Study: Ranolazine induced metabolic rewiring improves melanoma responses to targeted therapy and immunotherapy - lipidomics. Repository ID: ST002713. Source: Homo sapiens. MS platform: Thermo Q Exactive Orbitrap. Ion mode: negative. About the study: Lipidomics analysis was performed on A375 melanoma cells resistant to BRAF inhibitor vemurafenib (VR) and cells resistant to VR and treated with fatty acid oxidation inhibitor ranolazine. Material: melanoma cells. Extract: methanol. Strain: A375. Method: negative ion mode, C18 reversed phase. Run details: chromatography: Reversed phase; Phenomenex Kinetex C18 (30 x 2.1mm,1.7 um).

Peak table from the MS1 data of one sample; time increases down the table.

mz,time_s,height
1054.0905,240,2.7e4
533.2616,240,2.7e4
473.2034,240,2.7e4
300.1541,240,2.6e4
339.2547,240,2.6e4
722.5146,240,2.5e4
477.2711,241,6.1e4
531.3185,241,3.6e4
292.0259,241,3.5e4
529.3023,241,3.3e4
413.2917,241,2.9e4
469.2444,241,2.8e4
343.2495,241,2.6e4
327.1819,241,6.4e4
443.2658,241,4.3e4
295.1557,241,2.8e4
443.2432,241,2.4e4
397.2242,241,5.5e4
493.2668,241,4.6e4
413.2553,241,4.2e4
467.3750,241,3.7e4
411.2032,241,3.5e4
547.3134,241,3.2e4
842.5942,241,2.7e4
191.1074,241,2.6e4
587.3434,241,2.4e4
299.1143,242,7.3e4
829.8764,242,4.8e4
353.1615,242,3.4e4
513.2707,242,3.1e4
575.3087,242,3.1e4
162.8417,242,3.1e4
543.2816,242,3.0e4
164.8391,242,2.8e4
330.1650,242,2.8e4
559.3136,242,2.7e4
496.2411,242,2.6e4
183.1385,242,2.5e4
255.2192,242,2.4e4
716.5257,242,2.4e4
843.8917,242,5.1e4
417.2506,242,4.9e4
593.3741,242,4.0e4
447.2612,242,4.0e4
463.2567,242,3.7e4
419.2663,242,3.3e4
391.3167,242,3.2e4
618.4857,242,3.0e4
239.0602,242,2.9e4
508.2405,242,2.7e4
675.6682,242,2.5e4
367.2499,242,2.5e4
329.2888,242,7.6e4
449.2407,242,5.4e4
292.0621,242,4.4e4
449.2950,242,4.1e4
375.2942,242,3.9e4
573.2922,242,3.2e4
499.2925,242,3.2e4
205.1596,242,3.1e4
411.2397,242,2.8e4
160.8413,242,2.8e4
425.2918,242,2.7e4
561.2920,242,2.6e4
415.2710,242,2.6e4
371.2447,243,3.3e4
145.0497,243,3.1e4
279.2338,243,2.4e4
193.0866,243,2.3e4
453.2350,244,2.9e4
388.2072,244,2.5e4
363.1671,244,2.8e4
242.1401,246,2.9e4
228.1606,246,1.2e5
286.1667,246,8.5e4
226.1450,246,7.4e4
212.1291,246,7.4e4
157.0975,246,7.4e4
211.1087,246,6.8e4
168.1024,246,6.3e4
269.1512,246,6.2e4
182.0818,246,5.7e4
169.0976,246,5.7e4
233.1760,246,5.3e4
272.1510,246,5.1e4
181.0978,246,5.0e4
188.1288,246,5.0e4
209.1294,246,4.9e4
167.0819,246,4.8e4
183.1134,246,4.6e4
171.1133,246,4.5e4
180.1025,246,4.4e4
225.1245,246,4.4e4
288.1824,246,4.3e4
224.1293,246,4.3e4
170.0817,246,4.2e4
172.0974,246,4.2e4
195.1136,246,4.0e4
197.1292,246,3.8e4
210.1135,246,3.8e4
